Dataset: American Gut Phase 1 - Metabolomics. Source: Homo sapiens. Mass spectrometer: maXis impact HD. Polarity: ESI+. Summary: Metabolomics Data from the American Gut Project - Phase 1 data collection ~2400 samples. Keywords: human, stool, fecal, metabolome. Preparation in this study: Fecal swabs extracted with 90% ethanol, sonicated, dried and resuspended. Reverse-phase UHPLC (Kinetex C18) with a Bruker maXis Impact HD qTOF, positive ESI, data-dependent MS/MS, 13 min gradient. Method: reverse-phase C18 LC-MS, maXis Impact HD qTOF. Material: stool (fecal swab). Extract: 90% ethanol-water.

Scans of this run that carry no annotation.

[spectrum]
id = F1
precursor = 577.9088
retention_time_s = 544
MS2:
- 81.030[27]
- 99.084[13]
- 115.077[23]
- 117.092[100]
- 137.110[13]
- 175.131[32]
- 186.123[39]
- 215.144[26]
- 227.202[29]
- 233.172[20]
- 244.166[22]
- 255.229[19]
- 282.277[29]
- 291.213[13]
- 310.305[19]
- 487.315[14]
- 505.339[13]
- 575.416[26]

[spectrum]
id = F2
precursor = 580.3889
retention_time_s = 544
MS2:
- 81.032[13]
- 117.091[17]
- 175.138[8]
- 186.122[27]
- 215.143[14]
- 227.200[18]
- 236.945[6]
- 237.170[6]
- 251.182[7]
- 255.232[15]
- 282.279[13]
- 283.277[7]
- 296.300[13]
- 311.261[6]
- 324.298[8]
- 487.317[7]
- 578.410[8]
- 580.386[100]

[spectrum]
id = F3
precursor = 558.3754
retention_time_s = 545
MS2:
- 93.069[14]
- 119.022[14]
- 124.088[22]
- 227.199[19]
- 255.229[30]
- 282.280[20]
- 283.255[14]
- 284.274[14]
- 311.299[54]
- 355.215[14]
- 373.339[18]
- 483.318[17]
- 503.320[20]
- 539.346[14]
- 542.389[14]
- 556.428[17]
- 556.516[32]
- 558.376[100]

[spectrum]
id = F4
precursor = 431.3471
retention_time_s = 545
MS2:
- 80.975[5]
- 85.101[8]
- 98.984[100]
- 99.011[4]
- 116.995[6]
- 133.085[4]
- 149.097[7]
- 151.074[11]
- 157.124[5]
- 165.056[6]
- 165.092[8]
- 167.069[24]
- 168.076[10]
- 192.116[8]
- 235.139[4]
- 244.099[4]
- 429.322[6]
- 431.350[59]

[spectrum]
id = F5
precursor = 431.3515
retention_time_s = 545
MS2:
- 98.984[100]
- 116.994[6]
- 147.081[6]
- 165.069[7]
- 165.089[30]
- 167.070[35]
- 179.071[7]
- 190.905[6]
- 191.074[6]
- 207.103[6]
- 235.131[8]
- 249.146[7]
- 267.173[6]
- 375.282[6]
- 413.344[7]
- 429.285[18]
- 429.375[24]
- 431.356[54]

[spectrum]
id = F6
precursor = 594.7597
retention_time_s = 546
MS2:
- 81.031[13]
- 87.043[33]
- 117.090[61]
- 157.104[16]
- 175.137[40]
- 186.124[27]
- 208.916[14]
- 209.166[13]
- 221.151[15]
- 233.172[24]
- 282.281[15]
- 309.329[14]
- 310.312[100]
- 311.311[21]
- 312.305[23]
- 591.386[14]
- 592.499[15]
- 592.550[18]

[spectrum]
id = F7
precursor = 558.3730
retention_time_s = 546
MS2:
- 87.046[22]
- 124.086[50]
- 145.100[14]
- 174.072[16]
- 175.132[14]
- 227.207[14]
- 311.298[56]
- 357.334[14]
- 358.988[14]
- 509.117[14]
- 516.343[14]
- 536.365[19]
- 555.430[22]
- 555.898[14]
- 556.366[44]
- 556.442[14]
- 556.529[29]
- 558.374[100]

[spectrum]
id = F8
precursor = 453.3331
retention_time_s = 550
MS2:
- 85.099[5]
- 87.045[5]
- 98.987[4]
- 115.036[5]
- 117.088[5]
- 157.122[5]
- 187.033[27]
- 187.104[5]
- 188.924[4]
- 283.178[3]
- 284.817[5]
- 298.796[5]
- 408.900[5]
- 435.359[6]
- 450.420[7]
- 450.751[4]
- 451.404[15]
- 453.332[100]

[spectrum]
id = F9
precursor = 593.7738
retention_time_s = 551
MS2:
- 81.031[55]
- 87.045[22]
- 99.081[27]
- 101.096[17]
- 108.084[30]
- 117.091[100]
- 166.126[22]
- 175.131[92]
- 176.135[32]
- 186.124[27]
- 215.145[58]
- 233.180[31]
- 273.183[28]
- 283.262[20]
- 291.214[18]
- 309.331[18]
- 310.314[68]
- 327.336[18]

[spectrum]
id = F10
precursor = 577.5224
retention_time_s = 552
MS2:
- 81.030[9]
- 87.047[13]
- 98.983[9]
- 117.089[10]
- 121.104[19]
- 132.096[12]
- 235.114[9]
- 263.897[9]
- 282.278[21]
- 309.294[10]
- 310.305[15]
- 316.212[10]
- 324.291[12]
- 503.339[13]
- 574.521[9]
- 575.402[52]
- 575.475[12]
- 577.516[100]

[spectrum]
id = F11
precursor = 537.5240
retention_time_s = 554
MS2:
- 87.043[5]
- 107.963[5]
- 189.129[9]
- 207.041[6]
- 223.064[6]
- 254.242[10]
- 281.296[10]
- 282.278[100]
- 283.283[21]
- 299.240[5]
- 299.314[9]
- 300.302[16]
- 311.295[6]
- 355.071[7]
- 516.820[6]
- 518.329[5]
- 534.437[6]
- 535.503[5]

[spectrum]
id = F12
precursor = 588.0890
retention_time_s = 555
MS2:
- 87.045[12]
- 100.084[8]
- 108.087[8]
- 117.091[100]
- 127.032[8]
- 146.112[20]
- 175.132[58]
- 176.140[15]
- 179.074[10]
- 227.206[12]
- 233.172[37]
- 302.310[9]
- 311.300[11]
- 408.309[8]
- 558.009[20]
- 585.414[12]
- 586.043[21]
- 586.309[10]

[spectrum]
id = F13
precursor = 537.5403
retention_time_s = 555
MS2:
- 87.045[19]
- 103.044[8]
- 145.084[7]
- 161.104[7]
- 189.094[6]
- 198.913[7]
- 268.995[9]
- 281.291[19]
- 282.280[100]
- 283.282[15]
- 284.287[12]
- 299.282[12]
- 299.306[27]
- 331.084[8]
- 355.083[8]
- 437.323[7]
- 511.389[10]
- 537.540[59]

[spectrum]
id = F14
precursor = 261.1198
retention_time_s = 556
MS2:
- 84.048[100]
- 194.195[100]
- 219.125[95]
- 244.128[91]
- 244.164[73]

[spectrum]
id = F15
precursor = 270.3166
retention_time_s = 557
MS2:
- 86.096[4]
- 109.106[3]
- 175.146[3]
- 177.032[4]
- 200.109[5]
- 225.110[4]
- 228.881[4]
- 270.318[100]

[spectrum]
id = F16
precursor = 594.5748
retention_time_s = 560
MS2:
- 87.045[24]
- 117.092[18]
- 175.132[23]
- 224.238[23]
- 236.236[100]
- 237.238[24]
- 254.246[24]
- 310.315[97]
- 311.304[33]
- 535.426[17]
- 558.564[21]
- 559.559[18]
- 576.577[60]
- 577.573[38]
- 578.590[19]
- 592.376[18]
- 592.428[66]
- 592.929[54]

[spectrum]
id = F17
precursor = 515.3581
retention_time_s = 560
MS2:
- 84.046[13]
- 98.983[29]
- 123.112[9]
- 133.086[10]
- 176.960[9]
- 190.907[9]
- 242.215[9]
- 256.263[15]
- 283.258[10]
- 383.259[8]
- 419.902[13]
- 435.359[11]
- 469.305[11]
- 512.371[19]
- 512.513[14]
- 513.426[8]
- 513.512[24]
- 515.353[100]

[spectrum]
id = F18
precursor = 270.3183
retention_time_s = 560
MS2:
- 85.098[7]
- 123.118[6]
- 168.110[5]
- 203.140[6]
- 229.154[5]
- 252.162[8]
- 270.318[100]

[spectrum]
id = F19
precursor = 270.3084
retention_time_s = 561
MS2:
- 85.105[88]
- 112.114[100]
- 181.157[85]
- 212.202[77]
- 253.855[92]

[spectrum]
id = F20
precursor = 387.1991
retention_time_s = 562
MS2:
- 81.073[9]
- 83.087[8]
- 95.088[5]
- 109.100[8]
- 119.092[6]
- 149.022[5]
- 163.075[7]
- 225.035[5]
- 295.175[6]
- 297.148[5]
- 327.206[6]
- 339.345[5]
- 340.346[5]
- 341.189[12]
- 385.184[5]
- 385.217[7]
- 385.256[23]
- 387.197[100]

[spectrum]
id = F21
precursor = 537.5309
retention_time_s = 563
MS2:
- 87.045[8]
- 89.059[4]
- 102.125[5]
- 133.089[6]
- 226.038[5]
- 233.170[4]
- 262.253[5]
- 270.273[4]
- 272.141[5]
- 281.296[31]
- 282.277[100]
- 283.285[10]
- 299.231[4]
- 299.305[14]
- 300.312[7]
- 502.495[4]
- 533.370[7]
- 537.536[38]

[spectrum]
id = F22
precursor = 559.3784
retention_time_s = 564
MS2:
- 87.045[45]
- 121.061[10]
- 121.104[10]
- 124.087[42]
- 231.158[11]
- 283.266[29]
- 311.297[39]
- 372.233[11]
- 457.274[15]
- 515.320[25]
- 556.076[12]
- 556.372[10]
- 556.402[16]
- 556.509[12]
- 556.539[16]
- 557.356[12]
- 557.524[29]
- 559.381[100]

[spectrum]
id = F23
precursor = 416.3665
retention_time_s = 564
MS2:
- 120.086[8]
- 149.143[7]
- 150.069[11]
- 151.053[5]
- 151.075[63]
- 152.074[5]
- 153.085[6]
- 176.141[5]
- 179.179[6]
- 189.134[7]
- 191.107[8]
- 221.013[5]
- 222.225[5]
- 243.189[7]
- 371.225[5]
- 414.176[9]
- 414.287[13]
- 416.364[100]

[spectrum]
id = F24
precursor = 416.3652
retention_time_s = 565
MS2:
- 89.058[6]
- 123.085[7]
- 129.054[7]
- 133.107[9]
- 150.071[13]
- 151.076[53]
- 152.079[14]
- 153.050[6]
- 160.085[7]
- 163.075[10]
- 179.112[7]
- 184.081[7]
- 189.068[8]
- 205.066[7]
- 236.255[7]
- 277.291[7]
- 356.273[8]
- 416.366[100]

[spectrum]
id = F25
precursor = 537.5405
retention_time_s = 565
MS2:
- 87.044[8]
- 98.981[4]
- 101.075[6]
- 161.138[4]
- 195.119[6]
- 256.256[5]
- 281.293[8]
- 282.279[100]
- 283.242[4]
- 283.284[15]
- 299.306[20]
- 300.296[4]
- 355.076[4]
- 534.382[4]
- 534.565[6]
- 535.510[6]
- 535.568[6]
- 537.537[52]

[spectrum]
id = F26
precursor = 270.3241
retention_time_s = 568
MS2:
- 85.061[100]
- 123.118[79]
- 128.065[82]
- 128.150[85]
- 156.009[55]
- 175.113[88]

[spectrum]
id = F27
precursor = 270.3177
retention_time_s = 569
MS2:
- 85.103[4]
- 156.014[4]
- 173.142[5]
- 180.142[4]
- 268.264[4]
- 270.317[100]

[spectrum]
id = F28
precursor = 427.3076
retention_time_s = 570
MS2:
- 81.070[6]
- 95.087[13]
- 109.104[9]
- 121.107[7]
- 149.044[9]
- 167.062[6]
- 177.090[7]
- 193.083[8]
- 205.124[4]
- 256.228[4]
- 273.154[6]
- 287.165[9]
- 409.405[7]
- 424.460[8]
- 425.301[5]
- 425.456[5]
- 427.303[100]

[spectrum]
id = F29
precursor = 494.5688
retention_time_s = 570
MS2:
- 87.041[3]
- 93.069[5]
- 98.983[17]
- 99.989[3]
- 105.074[5]
- 171.138[4]
- 175.143[3]
- 267.171[14]
- 283.265[11]
- 287.040[3]
- 291.210[4]
- 313.293[4]
- 435.345[4]
- 453.333[8]
- 478.486[5]
- 489.808[6]
- 492.521[6]
- 494.569[100]

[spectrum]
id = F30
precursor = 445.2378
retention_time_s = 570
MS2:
- 95.083[9]
- 136.117[6]
- 159.025[8]
- 183.127[6]
- 191.181[11]
- 256.724[12]
- 291.103[6]
- 300.113[9]
- 305.225[8]
- 321.240[6]
- 377.086[7]
- 393.333[7]
- 425.306[6]
- 442.351[10]
- 443.235[6]
- 443.335[30]
- 443.474[11]
- 445.244[100]

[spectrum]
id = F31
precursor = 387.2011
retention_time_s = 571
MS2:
- 126.102[9]
- 131.082[6]
- 133.083[4]
- 242.086[7]
- 283.153[4]
- 330.335[5]
- 339.345[4]
- 341.197[17]
- 342.197[5]
- 369.203[6]
- 385.090[4]
- 385.221[4]
- 385.260[8]
- 385.288[6]
- 385.420[5]
- 387.197[100]

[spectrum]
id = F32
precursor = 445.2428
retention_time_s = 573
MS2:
- 125.092[5]
- 140.047[4]
- 149.046[6]
- 150.058[5]
- 203.144[5]
- 219.057[4]
- 341.189[8]
- 373.235[4]
- 399.233[5]
- 400.241[5]
- 401.247[5]
- 419.837[4]
- 428.359[6]
- 442.469[5]
- 443.196[4]
- 443.294[21]
- 443.335[44]
- 445.239[100]

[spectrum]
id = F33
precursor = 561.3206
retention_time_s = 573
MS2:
- 87.043[7]
- 124.091[14]
- 125.130[5]
- 149.136[6]
- 192.070[6]
- 224.952[7]
- 282.280[50]
- 299.315[7]
- 310.310[50]
- 311.306[7]
- 327.338[16]
- 415.229[5]
- 516.322[5]
- 558.537[16]
- 559.381[100]
- 559.470[6]
- 559.525[22]
- 561.326[94]

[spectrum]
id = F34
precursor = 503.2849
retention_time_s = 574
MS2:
- 107.068[6]
- 137.132[5]
- 175.148[4]
- 203.173[4]
- 223.215[5]
- 227.200[7]
- 247.110[4]
- 311.293[6]
- 365.310[4]
- 414.396[5]
- 458.281[7]
- 469.757[5]
- 500.350[5]
- 501.215[6]
- 501.327[16]
- 501.378[26]
- 501.462[4]
- 503.283[100]

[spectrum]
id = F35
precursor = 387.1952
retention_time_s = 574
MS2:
- 135.983[8]
- 143.125[7]
- 207.065[4]
- 277.219[6]
- 288.126[6]
- 295.193[9]
- 339.341[9]
- 341.192[7]
- 342.202[5]
- 385.164[5]
- 385.271[24]
- 385.351[15]
- 387.198[100]

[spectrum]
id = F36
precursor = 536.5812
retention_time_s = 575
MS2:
- 81.069[8]
- 117.093[6]
- 145.085[9]
- 175.019[9]
- 259.145[7]
- 281.297[18]
- 282.279[100]
- 283.276[13]
- 291.212[7]
- 298.268[7]
- 299.313[19]
- 327.199[10]
- 479.234[7]
- 533.325[8]
- 533.410[8]
- 534.385[8]
- 534.562[14]
- 536.575[63]

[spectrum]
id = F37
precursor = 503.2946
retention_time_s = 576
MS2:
- 162.133[35]
- 199.989[41]
- 265.255[34]
- 268.297[32]
- 317.931[35]
- 331.180[38]
- 333.143[32]
- 357.186[56]
- 383.315[29]
- 384.138[50]
- 421.226[44]
- 457.274[79]
- 477.361[32]
- 500.337[63]
- 500.442[32]
- 500.524[44]
- 501.336[100]
- 501.466[31]

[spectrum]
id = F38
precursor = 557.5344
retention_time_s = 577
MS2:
- 81.071[29]
- 87.045[38]
- 107.032[23]
- 107.078[24]
- 117.066[23]
- 119.092[24]
- 133.103[24]
- 149.132[35]
- 163.151[53]
- 211.015[20]
- 217.197[25]
- 285.270[21]
- 311.262[23]
- 311.291[20]
- 371.227[27]
- 554.430[20]
- 555.478[22]
- 557.527[100]

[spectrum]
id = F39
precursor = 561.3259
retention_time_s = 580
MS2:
- 84.046[5]
- 87.046[9]
- 97.102[4]
- 125.087[4]
- 149.133[4]
- 175.134[4]
- 239.203[4]
- 282.279[8]
- 309.332[5]
- 310.305[19]
- 327.338[6]
- 494.985[4]
- 515.315[14]
- 516.329[7]
- 517.366[4]
- 558.037[5]
- 559.382[59]
- 561.322[100]

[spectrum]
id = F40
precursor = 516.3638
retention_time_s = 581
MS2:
- 84.043[25]
- 98.983[19]
- 157.125[23]
- 253.139[25]
- 257.270[19]
- 270.315[21]
- 280.298[18]
- 297.206[16]
- 311.296[23]
- 312.295[25]
- 321.111[21]
- 435.359[45]
- 469.341[31]
- 512.474[20]
- 513.333[27]
- 513.454[17]
- 514.323[20]
- 516.358[100]

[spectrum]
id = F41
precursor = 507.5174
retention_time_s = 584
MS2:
- 85.104[22]
- 97.097[14]
- 116.057[11]
- 219.175[11]
- 247.240[15]
- 254.248[68]
- 255.252[15]
- 265.251[26]
- 266.256[29]
- 271.274[18]
- 281.296[16]
- 282.280[100]
- 283.270[18]
- 299.307[16]
- 488.460[10]
- 504.297[15]
- 505.290[19]
- 507.515[23]

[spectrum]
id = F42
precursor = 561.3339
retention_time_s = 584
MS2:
- 161.061[3]
- 169.075[4]
- 259.227[3]
- 282.280[16]
- 286.130[4]
- 310.286[5]
- 310.308[11]
- 311.307[4]
- 331.261[4]
- 353.817[5]
- 415.231[3]
- 424.780[3]
- 447.349[4]
- 515.316[4]
- 558.373[5]
- 559.380[100]
- 559.470[5]
- 559.519[4]

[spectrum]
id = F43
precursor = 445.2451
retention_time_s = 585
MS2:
- 89.058[6]
- 107.055[7]
- 183.058[6]
- 189.167[12]
- 341.189[11]
- 399.233[21]
- 400.230[6]
- 438.668[7]
- 441.134[5]
- 442.426[7]
- 443.296[17]
- 443.335[100]
- 445.244[98]

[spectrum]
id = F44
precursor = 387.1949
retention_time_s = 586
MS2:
- 109.068[8]
- 113.058[6]
- 140.151[5]
- 142.128[6]
- 208.106[6]
- 339.345[4]
- 341.144[4]
- 341.182[5]
- 365.270[5]
- 371.230[6]
- 385.229[12]
- 385.286[13]
- 385.351[4]
- 387.200[100]

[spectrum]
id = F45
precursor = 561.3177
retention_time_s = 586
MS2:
- 214.890[4]
- 281.295[8]
- 282.279[15]
- 310.313[20]
- 404.965[5]
- 457.276[5]
- 515.326[6]
- 516.316[6]
- 536.864[6]
- 540.545[6]
- 558.304[6]
- 558.402[5]
- 558.529[5]
- 558.848[4]
- 559.257[7]
- 559.379[100]
- 559.508[8]
- 559.544[12]

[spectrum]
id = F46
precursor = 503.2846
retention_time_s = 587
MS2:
- 123.079[5]
- 261.213[4]
- 268.299[4]
- 281.810[8]
- 295.279[6]
- 311.296[7]
- 386.291[5]
- 399.223[4]
- 432.958[4]
- 433.186[5]
- 456.844[5]
- 457.269[11]
- 500.503[5]
- 501.287[5]
- 501.341[19]
- 501.382[6]
- 501.500[5]
- 503.281[100]

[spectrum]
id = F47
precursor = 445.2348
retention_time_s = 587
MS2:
- 91.058[5]
- 111.080[5]
- 151.078[5]
- 187.033[9]
- 221.107[4]
- 225.168[5]
- 236.067[7]
- 259.156[5]
- 342.194[5]
- 385.856[5]
- 399.236[20]
- 400.244[4]
- 427.398[4]
- 440.489[4]
- 442.439[5]
- 443.296[22]
- 443.336[35]
- 445.239[100]

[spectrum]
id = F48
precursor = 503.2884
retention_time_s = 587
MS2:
- 131.077[47]
- 140.068[44]
- 171.122[38]
- 270.277[35]
- 300.065[31]
- 312.694[45]
- 334.179[45]
- 357.197[29]
- 445.253[44]
- 457.281[100]
- 486.345[29]
- 500.196[65]
- 500.362[38]
- 501.295[38]
- 501.368[100]

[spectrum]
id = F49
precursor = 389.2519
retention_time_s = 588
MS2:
- 162.083[8]
- 180.878[5]
- 210.148[6]
- 263.089[6]
- 265.250[6]
- 283.151[9]
- 341.194[10]
- 351.208[5]
- 357.141[4]
- 363.046[9]
- 387.199[100]

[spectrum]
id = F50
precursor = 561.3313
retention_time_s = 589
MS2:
- 105.068[6]
- 109.096[5]
- 124.087[5]
- 168.077[5]
- 256.261[6]
- 282.283[14]
- 293.169[6]
- 309.331[5]
- 310.309[6]
- 416.236[5]
- 457.276[7]
- 457.308[5]
- 515.317[16]
- 516.322[6]
- 546.504[5]
- 559.383[100]
- 559.523[12]
- 561.326[98]

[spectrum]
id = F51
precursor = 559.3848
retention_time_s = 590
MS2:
- 87.051[10]
- 99.078[8]
- 133.086[9]
- 140.043[10]
- 203.127[10]
- 255.234[7]
- 310.311[6]
- 311.297[16]
- 312.301[18]
- 386.381[7]
- 515.319[9]
- 542.357[7]
- 556.378[24]
- 556.544[13]
- 557.402[8]
- 557.452[8]
- 557.527[19]
- 559.380[100]

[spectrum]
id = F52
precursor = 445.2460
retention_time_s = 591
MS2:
- 172.122[2]
- 177.163[4]
- 187.037[3]
- 341.203[2]
- 342.198[2]
- 387.211[3]
- 399.231[9]
- 400.226[3]
- 407.398[2]
- 425.401[2]
- 429.085[2]
- 443.291[8]
- 443.332[34]
- 445.240[100]

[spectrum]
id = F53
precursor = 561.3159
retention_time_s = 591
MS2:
- 84.041[5]
- 87.043[7]
- 95.083[5]
- 124.087[8]
- 153.001[4]
- 282.280[18]
- 288.140[5]
- 298.297[5]
- 310.309[33]
- 341.152[4]
- 341.199[4]
- 435.338[5]
- 501.188[6]
- 515.330[11]
- 558.532[5]
- 559.310[5]
- 559.380[100]
- 559.509[15]

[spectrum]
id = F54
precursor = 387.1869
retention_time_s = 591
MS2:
- 171.037[51]
- 181.122[60]
- 223.063[34]
- 225.048[70]
- 225.092[57]
- 256.264[43]
- 273.256[55]
- 283.155[62]
- 284.150[34]
- 299.054[38]
- 341.186[100]
- 342.259[36]
- 385.269[89]
- 385.298[91]

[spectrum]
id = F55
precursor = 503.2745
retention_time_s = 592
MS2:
- 181.004[8]
- 238.797[7]
- 241.145[8]
- 280.203[8]
- 291.215[4]
- 356.284[5]
- 369.209[5]
- 399.231[5]
- 457.236[5]
- 457.277[21]
- 459.345[4]
- 501.308[5]
- 501.341[5]
- 501.370[10]
- 501.718[4]
- 503.282[100]

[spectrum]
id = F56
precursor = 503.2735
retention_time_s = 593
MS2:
- 81.069[45]
- 101.054[35]
- 121.030[50]
- 235.164[42]
- 283.265[33]
- 312.298[32]
- 315.093[30]
- 319.130[30]
- 357.172[35]
- 399.268[30]
- 437.205[58]
- 457.286[100]
- 459.950[33]
- 500.472[28]
- 500.513[58]
- 501.329[82]
- 501.376[75]
- 501.490[33]

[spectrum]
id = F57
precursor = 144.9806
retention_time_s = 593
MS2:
- 121.966[100]
- 131.959[13]
- 144.982[21]

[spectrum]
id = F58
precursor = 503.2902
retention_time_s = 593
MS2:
- 109.099[5]
- 168.074[7]
- 188.147[6]
- 301.153[5]
- 338.323[5]
- 399.227[11]
- 408.314[5]
- 411.268[5]
- 415.241[6]
- 443.345[5]
- 447.274[8]
- 457.278[15]
- 458.275[9]
- 501.226[5]
- 501.278[8]
- 501.342[11]
- 501.384[15]
- 503.285[100]

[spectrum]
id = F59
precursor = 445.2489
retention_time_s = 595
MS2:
- 139.074[4]
- 149.024[6]
- 173.128[4]
- 175.100[5]
- 209.115[5]
- 210.224[6]
- 341.187[9]
- 399.237[19]
- 400.244[3]
- 443.251[5]
- 443.296[8]
- 443.338[16]
- 445.242[100]

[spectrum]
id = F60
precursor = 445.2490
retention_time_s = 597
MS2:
- 177.114[21]
- 205.103[16]
- 259.932[28]
- 271.130[18]
- 283.099[16]
- 311.296[29]
- 353.221[15]
- 371.226[28]
- 399.210[20]
- 399.236[48]
- 442.468[17]
- 443.002[16]
- 443.242[13]
- 443.337[100]

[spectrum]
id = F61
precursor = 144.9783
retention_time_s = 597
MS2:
- 121.966[100]
- 122.967[5]
- 131.961[19]
- 144.982[38]

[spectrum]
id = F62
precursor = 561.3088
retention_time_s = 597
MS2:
- 124.087[12]
- 137.133[5]
- 149.130[8]
- 185.869[6]
- 201.130[5]
- 264.277[6]
- 282.239[5]
- 282.272[13]
- 309.301[5]
- 310.312[25]
- 469.306[14]
- 515.322[33]
- 525.347[7]
- 541.540[7]
- 556.036[5]
- 559.384[100]
- 559.475[16]
- 559.520[14]

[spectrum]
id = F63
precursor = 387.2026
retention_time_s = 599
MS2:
- 129.048[26]
- 150.972[32]
- 151.145[43]
- 176.855[26]
- 217.087[34]
- 283.149[25]
- 339.349[32]
- 341.193[100]
- 341.226[38]
- 342.200[24]
- 344.392[23]
- 385.250[62]
- 385.302[20]

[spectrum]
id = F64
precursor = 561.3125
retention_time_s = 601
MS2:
- 186.125[5]
- 209.068[4]
- 210.990[4]
- 236.003[4]
- 281.236[4]
- 299.299[5]
- 310.306[7]
- 311.307[7]
- 315.109[4]
- 395.145[4]
- 457.289[8]
- 458.260[4]
- 514.248[5]
- 515.313[6]
- 517.917[4]
- 559.382[100]
- 559.446[4]
- 559.515[12]

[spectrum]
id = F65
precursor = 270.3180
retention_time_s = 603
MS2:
- 158.117[8]
- 163.111[8]
- 188.120[5]
- 254.250[7]
- 270.315[100]

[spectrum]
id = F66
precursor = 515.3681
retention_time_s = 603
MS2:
- 84.045[63]
- 135.116[88]
- 198.089[59]
- 263.077[88]
- 267.993[75]
- 284.272[66]
- 304.983[78]
- 321.245[97]
- 336.785[66]
- 358.196[72]
- 380.801[100]
- 411.285[94]
- 431.354[66]
- 453.399[97]
- 473.273[63]
- 479.328[75]
- 511.397[88]
- 513.350[75]

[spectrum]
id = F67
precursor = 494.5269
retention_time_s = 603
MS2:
- 98.984[100]
- 158.086[31]
- 158.968[47]
- 219.877[32]
- 270.274[76]
- 270.314[53]
- 313.283[55]
- 336.799[35]
- 375.249[26]
- 375.298[48]
- 415.766[47]
- 450.996[35]
- 471.774[31]
- 475.384[31]
- 479.358[27]
- 492.557[29]

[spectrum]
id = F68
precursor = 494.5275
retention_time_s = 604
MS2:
- 115.073[58]
- 131.111[58]
- 172.172[56]
- 190.905[48]
- 217.159[63]
- 262.801[42]
- 267.274[48]
- 294.205[65]
- 308.802[81]
- 319.795[48]
- 327.275[42]
- 336.246[50]
- 361.389[44]
- 363.164[42]
- 435.366[62]
- 471.779[44]
- 489.809[54]
- 492.538[100]

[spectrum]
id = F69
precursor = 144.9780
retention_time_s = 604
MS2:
- 92.125[5]
- 121.965[100]
- 131.962[22]

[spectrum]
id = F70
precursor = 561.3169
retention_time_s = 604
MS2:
- 162.043[3]
- 178.164[3]
- 203.001[3]
- 294.275[3]
- 299.311[3]
- 310.310[14]
- 457.266[3]
- 473.276[3]
- 475.504[3]
- 480.326[3]
- 514.791[3]
- 515.316[7]
- 548.304[3]
- 553.984[3]
- 558.539[3]
- 559.383[65]
- 559.507[14]
- 561.324[100]

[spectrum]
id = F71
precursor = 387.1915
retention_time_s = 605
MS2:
- 95.014[7]
- 96.014[8]
- 193.017[11]
- 223.170[7]
- 341.194[9]
- 343.202[12]
- 344.204[7]
- 371.222[12]
- 385.258[29]
- 387.196[100]

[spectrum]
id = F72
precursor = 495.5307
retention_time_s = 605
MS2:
- 87.042[100]
- 166.161[30]
- 242.244[49]
- 242.288[77]
- 244.818[32]
- 267.164[34]
- 268.291[30]
- 270.273[41]
- 270.312[35]
- 309.820[31]
- 315.287[34]
- 318.787[35]
- 336.799[100]
- 381.792[32]
- 426.827[55]
- 445.676[37]
- 454.346[37]
- 493.226[72]

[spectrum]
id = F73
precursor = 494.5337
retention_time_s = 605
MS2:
- 98.983[12]
- 158.962[10]
- 242.285[4]
- 284.178[4]
- 297.151[7]
- 299.170[7]
- 311.253[7]
- 311.319[5]
- 336.800[5]
- 353.214[5]
- 375.241[4]
- 400.783[6]
- 433.266[6]
- 436.367[6]
- 453.318[5]
- 492.032[4]
- 492.517[6]
- 494.533[100]

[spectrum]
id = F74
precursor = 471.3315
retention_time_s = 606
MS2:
- 115.070[5]
- 180.085[5]
- 274.806[6]
- 309.130[8]
- 425.276[5]
- 429.091[8]
- 468.562[7]
- 469.236[6]
- 469.269[6]
- 469.318[14]
- 469.352[5]
- 469.428[6]
- 471.328[100]
